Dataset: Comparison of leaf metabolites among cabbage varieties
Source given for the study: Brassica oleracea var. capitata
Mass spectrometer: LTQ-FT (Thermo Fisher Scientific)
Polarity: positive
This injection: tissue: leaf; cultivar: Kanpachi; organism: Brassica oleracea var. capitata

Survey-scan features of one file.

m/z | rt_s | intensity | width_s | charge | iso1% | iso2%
235.180 | 17 | 1.7e5 | 14 | - | - | -
811.420 | 28 | 2.9e5 | 10 | - | - | -
235.180 | 28 | 2.8e5 | 13 | 1 | 19 | -
311.995 | 28 | 1.7e5 | 13 | - | - | -
811.921 | 28 | 1.1e5 | 10 | 1 | 10 | -
378.035 | 28 | 9.6e4 | 23 | 1 | 12 | -
309.004 | 28 | 8.8e4 | 15 | - | - | -
311.002 | 28 | 7.8e4 | 10 | - | - | -
818.414 | 28 | 6.9e4 | 10 | 1 | 30 | -
265.954 | 28 | 6.6e4 | 11 | - | - | -
1361.266 | 28 | 5.8e4 | 10 | - | - | -
810.437 | 28 | 5.6e4 | 10 | 1 | 34 | -
540.613 | 28 | 5.5e4 | 8 | 3 | 69 | -
235.180 | 42 | 2.1e5 | 24 | 1 | 18 | -
378.035 | 42 | 7.3e4 | 24 | - | - | -
811.402 | 42 | 5.9e4 | 8 | - | - | -
810.374 | 59 | 9.3e4 | 15 | 2 | 88 | -
810.399 | 59 | 8.9e4 | 27 | 2 | 109 | -
265.954 | 59 | 5.6e4 | 19 | - | - | -
810.416 | 61 | 5.9e5 | 15 | 2 | 91 | -
309.997 | 61 | 4.7e5 | 20 | 1 | 15 | -
376.038 | 61 | 9.3e4 | 30 | - | - | -
378.035 | 61 | 8.2e4 | 10 | - | - | -
309.004 | 61 | 8.0e4 | 15 | - | - | -
540.612 | 61 | 5.6e4 | 7 | 3 | 80 | -
267.951 | 61 | 5.2e4 | 17 | - | - | -
235.180 | 66 | 1.9e5 | 6 | 1 | 19 | -
378.035 | 71 | 7.8e4 | 12 | - | - | -
311.001 | 71 | 6.3e4 | 7 | - | - | -
235.180 | 72 | 2.4e5 | 23 | 1 | 15 | -
609.269 | 90 | 5.3e4 | 28 | - | - | -
308.002 | 92 | 1.9e5 | 10 | - | - | -
311.001 | 98 | 6.1e4 | 18 | - | - | -
378.035 | 110 | 7.7e4 | 34 | 1 | 12 | 24
308.000 | 112 | 5.2e5 | 9 | 1 | 14 | 1
235.180 | 112 | 2.3e5 | 17 | - | - | -
311.995 | 112 | 1.2e5 | 10 | 1 | 19 | -
810.373 | 112 | 1.0e5 | 14 | 2 | 82 | -
810.399 | 112 | 9.9e4 | 14 | 2 | 91 | -
376.038 | 112 | 8.2e4 | 27 | - | - | -
378.035 | 115 | 6.0e4 | 26 | - | - | -
235.180 | 126 | 1.4e5 | 8 | - | - | -
235.180 | 133 | 2.6e5 | 20 | - | - | -
308.005 | 133 | 4.9e4 | 8 | 1 | 13 | 74
376.038 | 135 | 9.7e4 | 27 | 1 | 15 | -
308.001 | 140 | 5.6e5 | 12 | 1 | 13 | -
810.919 | 140 | 4.8e5 | 14 | - | - | -
811.421 | 140 | 2.1e5 | 14 | 1 | 11 | -
311.995 | 140 | 1.5e5 | 14 | 1 | 18 | -
236.184 | 140 | 5.0e4 | 33 | - | - | -
810.438 | 140 | 4.8e4 | 12 | 2 | 82 | -
265.954 | 140 | 4.8e4 | 16 | - | - | -
235.180 | 155 | 2.1e5 | 23 | 1 | 10 | -
311.995 | 171 | 7.8e4 | 12 | - | - | -
810.416 | 183 | 8.3e5 | 7 | 2 | 80 | -
308.001 | 183 | 6.8e5 | 7 | 1 | 14 | 1
311.995 | 183 | 1.7e5 | 7 | - | - | -
376.038 | 183 | 1.1e5 | 22 | 1 | 18 | 9
818.414 | 183 | 7.0e4 | 7 | 2 | 77 | -
540.613 | 183 | 6.3e4 | 7 | 3 | 69 | -
265.954 | 183 | 6.0e4 | 7 | - | - | -
267.951 | 183 | 5.5e4 | 11 | - | - | -
609.238 | 183 | 5.0e4 | 7 | 1 | 20 | -
810.417 | 204 | 7.2e5 | 8 | 2 | 83 | -
308.001 | 204 | 6.4e5 | 8 | 1 | 13 | 81
235.180 | 204 | 2.8e5 | 22 | - | - | -
376.038 | 204 | 1.1e5 | 22 | 1 | 17 | 90
818.415 | 204 | 6.6e4 | 8 | 2 | 75 | -
265.954 | 204 | 6.5e4 | 8 | - | - | -
267.951 | 204 | 6.3e4 | 8 | - | - | -
540.613 | 204 | 5.7e4 | 8 | 3 | 97 | -
810.399 | 212 | 1.3e5 | 9 | 2 | 83 | -
810.373 | 212 | 1.2e5 | 9 | 2 | 78 | -
307.998 | 212 | 1.0e5 | 12 | - | - | -
309.004 | 212 | 8.2e4 | 11 | - | - | -
311.001 | 212 | 7.9e4 | 17 | - | - | -
378.035 | 212 | 7.9e4 | 7 | - | - | -
309.995 | 212 | 7.4e4 | 9 | - | - | -
307.994 | 212 | 6.0e4 | 9 | 1 | 15 | 90
265.954 | 212 | 5.3e4 | 12 | - | - | -
267.951 | 212 | 5.2e4 | 9 | - | - | -
309.004 | 214 | 5.1e4 | 26 | - | - | -
235.180 | 232 | 1.8e5 | 25 | - | - | -
376.038 | 249 | 6.2e4 | 17 | 1 | 21 | 52
378.035 | 251 | 7.8e4 | 12 | - | - | -
308.001 | 253 | 5.2e5 | 18 | 1 | 14 | 83
267.951 | 253 | 5.1e4 | 9 | - | - | -
376.038 | 261 | 1.1e5 | 13 | 1 | 17 | 91
311.001 | 261 | 9.1e4 | 22 | - | - | -
609.281 | 263 | 1.5e6 | 15 | 1 | 29 | 6
810.417 | 263 | 6.1e5 | 13 | 2 | 82 | -
235.180 | 263 | 2.8e5 | 19 | 1 | 19 | -
1102.703 | 263 | 1.8e5 | 37 | - | - | -
311.995 | 263 | 1.7e5 | 9 | 1 | 18 | -
267.951 | 263 | 6.0e4 | 15 | - | - | -
1101.671 | 263 | 5.8e4 | 19 | - | - | -
265.954 | 263 | 5.7e4 | 13 | - | - | -
818.416 | 263 | 5.0e4 | 13 | 2 | 88 | -
308.001 | 265 | 6.5e5 | 21 | 1 | 14 | 12
609.271 | 265 | 1.2e5 | 13 | - | - | -
376.040 | 265 | 8.4e4 | 10 | 1 | 21 | 12
1103.707 | 268 | 6.7e4 | 15 | 1 | 28 | -
309.991 | 268 | 5.5e4 | 7 | - | - | -
376.040 | 272 | 4.9e4 | 10 | - | - | -
309.998 | 276 | 4.9e5 | 12 | 1 | 16 | 1
235.180 | 276 | 2.7e5 | 12 | 1 | 19 | -
810.400 | 276 | 1.4e5 | 23 | 2 | 62 | -
810.375 | 276 | 9.3e4 | 8 | 2 | 80 | -
235.179 | 276 | 5.4e4 | 10 | 1 | 16 | -
307.994 | 276 | 5.1e4 | 8 | - | - | -
540.613 | 278 | 6.4e4 | 5 | - | - | -
308.004 | 278 | 6.2e4 | 21 | 1 | 15 | 20
235.180 | 307 | 1.9e5 | 9 | 1 | 20 | -
376.038 | 307 | 7.2e4 | 19 | - | - | -
311.001 | 307 | 5.6e4 | 10 | - | - | -
810.399 | 308 | 8.7e4 | 9 | 2 | 88 | -
810.373 | 308 | 8.1e4 | 7 | 2 | 82 | -
307.998 | 308 | 6.9e4 | 7 | - | - | -
309.995 | 308 | 6.0e4 | 7 | - | - | -
309.004 | 308 | 5.8e4 | 12 | - | - | -
811.921 | 308 | 5.5e4 | 9 | - | - | -
308.002 | 317 | 1.9e5 | 9 | 1 | 14 | -
810.416 | 322 | 4.7e5 | 14 | - | - | -
308.001 | 322 | 4.3e5 | 14 | 1 | 14 | 14
235.180 | 322 | 2.1e5 | 16 | 1 | 19 | -
810.399 | 322 | 1.2e5 | 7 | 2 | 51 | -
810.373 | 322 | 1.1e5 | 7 | 2 | 72 | -
311.995 | 322 | 1.0e5 | 16 | - | - | -
307.998 | 322 | 8.2e4 | 12 | - | - | -
376.038 | 322 | 8.0e4 | 21 | - | - | -
609.270 | 322 | 7.2e4 | 14 | - | - | -
378.035 | 322 | 6.8e4 | 36 | - | - | -
811.921 | 322 | 6.2e4 | 16 | - | - | -
307.994 | 322 | 5.7e4 | 12 | 1 | 13 | 107
265.954 | 322 | 5.0e4 | 16 | - | - | -
308.002 | 332 | 2.1e5 | 10 | - | - | -
308.002 | 340 | 1.9e5 | 11 | - | - | -
810.416 | 351 | 4.5e5 | 20 | 2 | 85 | -
376.038 | 351 | 7.4e4 | 20 | - | - | -
309.004 | 351 | 5.1e4 | 18 | - | - | -
308.000 | 352 | 4.3e5 | 26 | 1 | 1 | 90
235.180 | 352 | 2.2e5 | 14 | - | - | -
311.995 | 352 | 1.2e5 | 28 | 1 | 15 | 8
810.400 | 352 | 9.6e4 | 22 | 2 | 89 | -
810.373 | 352 | 9.2e4 | 18 | 2 | 92 | -
307.998 | 352 | 8.3e4 | 20 | - | - | -
235.179 | 352 | 5.4e4 | 12 | 1 | 11 | -
265.954 | 352 | 4.7e4 | 20 | - | - | -
235.181 | 368 | 9.7e5 | 8 | - | - | -
378.037 | 368 | 8.7e5 | 8 | - | - | -
376.042 | 368 | 5.4e5 | 8 | - | - | -
810.933 | 368 | 5.4e5 | 11 | - | - | -
609.299 | 368 | 1.6e5 | 10 | 1 | 16 | -
376.037 | 373 | 1.7e5 | 7 | 1 | 17 | 88
381.079 | 373 | 1.4e5 | 5 | - | - | -
487.165 | 373 | 1.1e5 | 7 | - | - | -
384.150 | 373 | 5.6e4 | 5 | - | - | -
427.094 | 377 | 5.5e4 | 7 | - | - | -
519.177 | 382 | 8.0e4 | 7 | - | - | -
381.079 | 384 | 3.4e5 | 21 | 1 | 15 | -
494.153 | 384 | 2.0e5 | 20 | 1 | 23 | -
723.195 | 384 | 1.9e5 | 16 | 1 | 27 | -
489.192 | 384 | 8.5e4 | 11 | 1 | 15 | -
1065.311 | 384 | 6.9e4 | 13 | - | - | -
836.270 | 384 | 5.6e4 | 6 | - | - | -
475.177 | 384 | 5.1e4 | 20 | - | - | -
276.119 | 386 | 3.4e5 | 9 | 1 | 11 | -
618.235 | 386 | 2.7e5 | 9 | 1 | 18 | -
458.186 | 386 | 2.5e5 | 8 | - | - | -
1044.382 | 386 | 1.7e5 | 15 | - | - | -
276.117 | 386 | 7.3e4 | 11 | - | - | -
1386.497 | 386 | 6.1e4 | 12 | 1 | 59 | -
343.123 | 386 | 5.6e4 | 7 | - | - | -
490.176 | 388 | 3.6e5 | 12 | - | - | -
522.202 | 388 | 1.2e5 | 8 | - | - | -
490.170 | 388 | 6.1e4 | 12 | - | - | -
490.161 | 388 | 6.0e4 | 10 | - | - | -
487.165 | 388 | 5.7e4 | 10 | - | - | -
685.239 | 389 | 1.3e5 | 10 | 1 | 18 | -
503.208 | 389 | 8.5e4 | 9 | - | - | -
264.071 | 392 | 3.4e5 | 14 | - | - | -
264.069 | 392 | 6.3e4 | 14 | - | - | -
1045.385 | 392 | 6.3e4 | 15 | - | - | -
264.066 | 392 | 5.6e4 | 14 | - | - | -
606.187 | 392 | 5.4e4 | 12 | - | - | -
360.150 | 393 | 1.0e6 | 15 | 1 | 14 | -
702.266 | 393 | 5.0e5 | 15 | 1 | 23 | -
504.192 | 393 | 3.4e5 | 7 | 1 | 20 | -
623.214 | 393 | 1.6e5 | 9 | - | - | -
965.331 | 393 | 7.4e4 | 5 | - | - | -
266.232 | 393 | 5.0e4 | 7 | - | - | -
677.180 | 395 | 7.4e4 | 7 | - | - | -
335.064 | 395 | 6.5e4 | 7 | - | - | -
522.202 | 400 | 2.2e5 | 10 | 1 | 16 | -
543.132 | 400 | 1.1e5 | 8 | 1 | 26 | -
380.032 | 400 | 8.0e4 | 29 | - | - | -
242.087 | 406 | 6.6e4 | 15 | - | - | -
263.016 | 406 | 6.2e4 | 11 | - | - | -
376.029 | 408 | 5.1e4 | 46 | - | - | -
377.041 | 408 | 4.7e4 | 27 | - | - | -
810.916 | 410 | 1.1e5 | 20 | - | - | -
380.032 | 410 | 7.7e4 | 15 | - | - | -
1118.722 | 410 | 5.1e4 | 20 | 1 | 78 | -
441.066 | 413 | 7.2e5 | 7 | - | - | -
461.996 | 413 | 1.9e5 | 9 | - | - | -
1101.695 | 413 | 1.9e5 | 20 | - | - | -
443.062 | 413 | 8.8e4 | 10 | - | - | -
424.040 | 415 | 1.3e6 | 7 | 1 | 12 | -
344.083 | 415 | 8.6e5 | 7 | - | - | -
424.035 | 415 | 2.0e5 | 9 | - | - | -
424.028 | 415 | 1.7e5 | 7 | - | - | -
541.118 | 418 | 8.9e5 | 7 | 1 | 18 | 16
731.123 | 418 | 2.3e5 | 7 | - | - | -
308.089 | 418 | 1.7e5 | 9 | - | - | -
541.100 | 418 | 1.2e5 | 7 | - | - | -
1495.825 | 418 | 7.1e4 | 14 | - | - | -
173.074 | 418 | 4.7e4 | 10 | - | - | -
378.026 | 436 | 5.1e4 | 174 | - | - | -
235.180 | 442 | 1.7e5 | 152 | - | - | -
1119.724 | 449 | 6.7e4 | 184 | - | - | -
377.041 | 449 | 5.7e4 | 63 | - | - | -
360.150 | 449 | 5.3e4 | 16 | - | - | -
266.232 | 449 | 4.8e4 | 39 | - | - | -
441.066 | 502 | 5.3e4 | 43 | - | - | -
210.061 | 525 | 7.3e4 | 49 | - | - | -
308.091 | 541 | 5.6e4 | 39 | - | - | -
235.180 | 576 | 1.4e5 | 13 | - | - | -
308.091 | 601 | 8.5e5 | 9 | - | - | -
308.088 | 601 | 2.1e5 | 9 | - | - | -
308.084 | 601 | 1.5e5 | 9 | - | - | -
377.068 | 603 | 1.9e5 | 6 | - | - | -
506.110 | 603 | 6.0e4 | 6 | - | - | -
210.061 | 612 | 1.7e5 | 17 | - | - | -
402.087 | 612 | 7.2e4 | 10 | - | - | -
409.019 | 615 | 7.1e4 | 13 | - | - | -
437.972 | 615 | 6.9e4 | 13 | - | - | -
438.980 | 615 | 4.9e4 | 17 | - | - | -
210.061 | 616 | 1.5e5 | 9 | - | - | -
377.041 | 620 | 4.9e4 | 98 | - | - | -
259.092 | 652 | 1.0e5 | 12 | 1 | 17 | -
171.076 | 652 | 7.0e4 | 18 | - | - | -
235.180 | 669 | 1.4e5 | 84 | - | - | -
263.143 | 718 | 6.0e4 | 11 | - | - | -
377.041 | 718 | 4.7e4 | 41 | - | - | -
173.128 | 725 | 4.1e5 | 11 | 1 | 12 | -
173.126 | 725 | 1.0e5 | 9 | - | - | -
173.129 | 725 | 5.9e4 | 6 | - | - | -
609.270 | 725 | 5.4e4 | 241 | - | - | -
132.102 | 728 | 7.4e4 | 9 | - | - | -
173.127 | 728 | 6.2e4 | 13 | - | - | -
263.142 | 729 | 5.1e5 | 11 | 1 | 8 | 5
263.140 | 729 | 1.0e5 | 11 | - | - | -
263.138 | 729 | 9.5e4 | 11 | - | - | -
223.107 | 733 | 8.0e4 | 5 | - | - | -
313.121 | 734 | 2.8e5 | 6 | - | - | -
182.081 | 734 | 9.6e4 | 6 | - | - | -
223.108 | 734 | 8.7e4 | 7 | - | - | -
313.119 | 734 | 7.2e4 | 8 | - | - | -
313.115 | 734 | 5.1e4 | 6 | - | - | -
173.129 | 749 | 1.8e5 | 9 | 1 | 16 | -
173.128 | 752 | 3.3e5 | 10 | 1 | 8 | -
609.256 | 752 | 7.8e4 | 425 | 1 | 28 | -
173.126 | 752 | 7.0e4 | 8 | - | - | -
173.127 | 752 | 5.4e4 | 12 | - | - | -
270.154 | 767 | 6.4e4 | 7 | - | - | -
323.069 | 770 | 8.0e4 | 9 | - | - | -
645.131 | 770 | 5.1e4 | 7 | - | - | -
798.287 | 779 | 6.6e4 | 10 | 1 | 41 | -
781.260 | 781 | 8.0e4 | 10 | 1 | 28 | -
469.353 | 790 | 4.8e4 | 34 | - | - | -
235.180 | 822 | 1.8e5 | 115 | 1 | 21 | -
325.139 | 825 | 1.9e5 | 12 | 1 | 14 | -
235.180 | 847 | 1.9e5 | 56 | - | - | -
489.160 | 854 | 8.3e4 | 11 | 1 | 36 | -
506.186 | 869 | 1.9e5 | 12 | 1 | 20 | -
428.191 | 869 | 1.4e5 | 10 | 1 | 8 | -
412.196 | 870 | 7.1e5 | 9 | 1 | 15 | -
412.192 | 870 | 1.1e5 | 9 | 1 | 15 | -
166.084 | 879 | 7.8e4 | 8 | - | - | -
311.142 | 879 | 7.7e4 | 6 | - | - | -
207.112 | 881 | 7.4e5 | 8 | 1 | 12 | -
166.086 | 881 | 4.9e5 | 6 | - | - | -
207.110 | 881 | 1.3e5 | 6 | 1 | 9 | -
166.085 | 881 | 7.6e4 | 8 | - | - | -
207.113 | 882 | 6.5e5 | 7 | 1 | 14 | -
166.086 | 882 | 4.1e5 | 8 | - | - | -
207.111 | 882 | 1.2e5 | 11 | 1 | 10 | -
630.141 | 882 | 5.3e4 | 13 | - | - | -
471.103 | 889 | 1.6e5 | 6 | 1 | 20 | -
482.089 | 893 | 1.2e5 | 10 | 1 | 17 | -
385.106 | 893 | 6.0e4 | 8 | 1 | 24 | -
536.197 | 902 | 5.4e4 | 9 | - | - | -
442.207 | 904 | 4.0e5 | 9 | 1 | 32 | -
442.201 | 906 | 6.4e4 | 11 | 1 | 26 | -
442.194 | 906 | 6.2e4 | 9 | 1 | 28 | -
220.118 | 907 | 5.5e4 | 6 | - | - | -
235.180 | 914 | 2.3e5 | 25 | - | - | -
354.078 | 914 | 2.2e5 | 11 | 1 | 9 | 11
472.217 | 929 | 8.3e4 | 9 | - | - | -
1119.724 | 933 | 9.1e4 | 144 | - | - | -
810.916 | 953 | 1.6e5 | 412 | - | - | -
469.353 | 953 | 4.8e4 | 100 | - | - | -
235.180 | 955 | 2.4e5 | 53 | 1 | 21 | -
1118.721 | 955 | 1.3e5 | 149 | - | - | -
256.175 | 957 | 5.0e4 | 8 | - | - | -
379.038 | 964 | 5.3e4 | 76 | - | - | -
377.041 | 975 | 6.9e4 | 286 | - | - | -
811.418 | 984 | 7.6e4 | 427 | - | - | -
236.184 | 984 | 4.9e4 | 13 | - | - | -
379.038 | 990 | 5.6e4 | 66 | - | - | -
355.102 | 997 | 8.5e5 | 12 | 1 | 19 | 2
355.099 | 997 | 1.5e5 | 12 | 1 | 17 | 14
355.094 | 997 | 1.2e5 | 12 | 1 | 15 | -
380.032 | 997 | 1.2e5 | 275 | - | - | -
726.224 | 997 | 1.1e5 | 9 | 1 | 28 | -
372.129 | 997 | 6.1e4 | 9 | - | - | -
810.415 | 1009 | 1.9e5 | 415 | - | - | -
1123.676 | 1016 | 4.7e4 | 26 | - | - | -
380.032 | 1021 | 1.0e5 | 31 | 1 | 19 | -
327.107 | 1021 | 6.2e4 | 7 | - | - | -
205.096 | 1023 | 2.8e5 | 9 | 1 | 21 | -
205.097 | 1026 | 6.4e5 | 9 | 1 | 9 | -
246.124 | 1026 | 3.0e5 | 9 | 1 | 16 | -
205.094 | 1026 | 1.3e5 | 9 | 1 | 7 | -
246.122 | 1026 | 8.4e4 | 7 | - | - | -
246.119 | 1026 | 5.0e4 | 7 | - | - | -
857.248 | 1028 | 2.2e5 | 7 | - | - | -
653.158 | 1030 | 7.5e5 | 8 | 1 | 26 | 8
670.184 | 1030 | 2.0e5 | 8 | - | - | -
1021.263 | 1030 | 9.2e4 | 6 | - | - | -
1118.246 | 1030 | 8.2e4 | 6 | - | - | -
573.200 | 1030 | 5.5e4 | 8 | - | - | -
817.156 | 1032 | 1.1e5 | 10 | 1 | 29 | -
466.101 | 1032 | 8.6e4 | 20 | - | - | -
466.095 | 1034 | 1.1e6 | 14 | 1 | 17 | 10
369.111 | 1034 | 1.0e6 | 12 | 1 | 17 | -
817.173 | 1034 | 5.1e5 | 10 | 1 | 35 | 12
1101.696 | 1034 | 2.5e5 | 12 | 1 | 64 | 20
914.156 | 1034 | 2.2e5 | 12 | 1 | 35 | 15
449.068 | 1034 | 2.1e5 | 12 | 1 | 13 | 11
369.108 | 1034 | 1.8e5 | 14 | 1 | 15 | -
369.102 | 1034 | 1.7e5 | 12 | 1 | 17 | -
834.200 | 1034 | 1.6e5 | 12 | 1 | 34 | 15
817.129 | 1034 | 9.6e4 | 9 | 1 | 32 | -
897.130 | 1034 | 7.8e4 | 9 | 1 | 40 | -
1265.233 | 1034 | 6.6e4 | 9 | 1 | 42 | -
1057.342 | 1034 | 5.4e4 | 14 | - | - | -
483.121 | 1036 | 2.5e5 | 12 | 1 | 16 | 9
931.183 | 1036 | 1.6e5 | 12 | 1 | 37 | 19
380.032 | 1036 | 1.0e5 | 9 | - | - | -
566.207 | 1053 | 1.1e5 | 11 | 1 | 23 | -
236.184 | 1053 | 5.8e4 | 92 | - | - | -
702.296 | 1061 | 7.6e4 | 9 | - | - | -
235.180 | 1069 | 2.6e5 | 109 | - | - | -
380.032 | 1080 | 1.2e5 | 44 | 1 | 20 | 16
386.050 | 1093 | 2.5e5 | 10 | 1 | 15 | -
236.184 | 1093 | 6.9e4 | 49 | - | - | -
540.612 | 1093 | 4.9e4 | 81 | - | - | -
386.047 | 1095 | 4.7e4 | 10 | - | - | -
339.107 | 1102 | 3.5e5 | 9 | 1 | 16 | -
339.104 | 1102 | 6.0e4 | 9 | - | - | -
339.100 | 1102 | 5.3e4 | 9 | 1 | 15 | -
355.102 | 1103 | 1.1e5 | 16 | - | - | -
378.035 | 1107 | 3.9e5 | 694 | - | - | -
235.180 | 1107 | 2.8e5 | 30 | - | - | -
380.032 | 1107 | 1.2e5 | 37 | 1 | 17 | 12
344.116 | 1107 | 1.1e5 | 7 | 1 | 12 | -
318.156 | 1109 | 8.1e5 | 9 | 1 | 2 | -
319.159 | 1109 | 1.8e5 | 9 | - | - | -
318.153 | 1109 | 1.6e5 | 9 | 1 | 20 | -
318.149 | 1109 | 1.5e5 | 9 | 1 | 25 | -
441.099 | 1109 | 1.5e5 | 12 | 1 | 15 | 13
344.116 | 1111 | 7.6e4 | 12 | 1 | 17 | -
458.126 | 1111 | 6.4e4 | 12 | 1 | 22 | -
700.281 | 1117 | 7.4e4 | 9 | - | - | -
399.122 | 1123 | 7.3e5 | 11 | 1 | 17 | 3
496.105 | 1123 | 7.2e5 | 11 | 1 | 21 | 13
877.194 | 1123 | 1.7e5 | 9 | 1 | 38 | 11
513.132 | 1123 | 1.2e5 | 13 | 1 | 17 | 13
974.177 | 1123 | 1.2e5 | 9 | - | - | -
399.118 | 1123 | 1.1e5 | 15 | - | - | -
479.079 | 1123 | 1.1e5 | 11 | - | - | -
399.111 | 1123 | 9.3e4 | 11 | 1 | 16 | 27
496.089 | 1123 | 9.1e4 | 11 | 1 | 18 | 10
991.203 | 1123 | 7.8e4 | 9 | 1 | 36 | -
1087.352 | 1125 | 5.9e4 | 11 | 1 | 47 | -
399.127 | 1125 | 5.6e4 | 17 | - | - | -
235.180 | 1136 | 2.7e5 | 33 | - | - | -
457.127 | 1136 | 1.2e5 | 11 | 1 | 14 | -
387.128 | 1136 | 6.7e4 | 11 | - | - | -
369.118 | 1136 | 5.1e4 | 11 | - | - | -
613.126 | 1138 | 3.6e5 | 9 | 1 | 18 | -
613.102 | 1138 | 4.7e4 | 9 | - | - | -
379.038 | 1143 | 6.1e4 | 138 | 1 | 21 | -
633.202 | 1145 | 4.0e5 | 8 | 1 | 29 | -
874.298 | 1145 | 1.7e5 | 8 | 1 | 42 | -
332.171 | 1145 | 1.2e5 | 8 | - | - | -
663.213 | 1149 | 9.3e4 | 7 | - | - | -
310.165 | 1160 | 2.3e5 | 9 | 1 | 14 | -
404.155 | 1160 | 1.3e5 | 7 | 1 | 20 | -
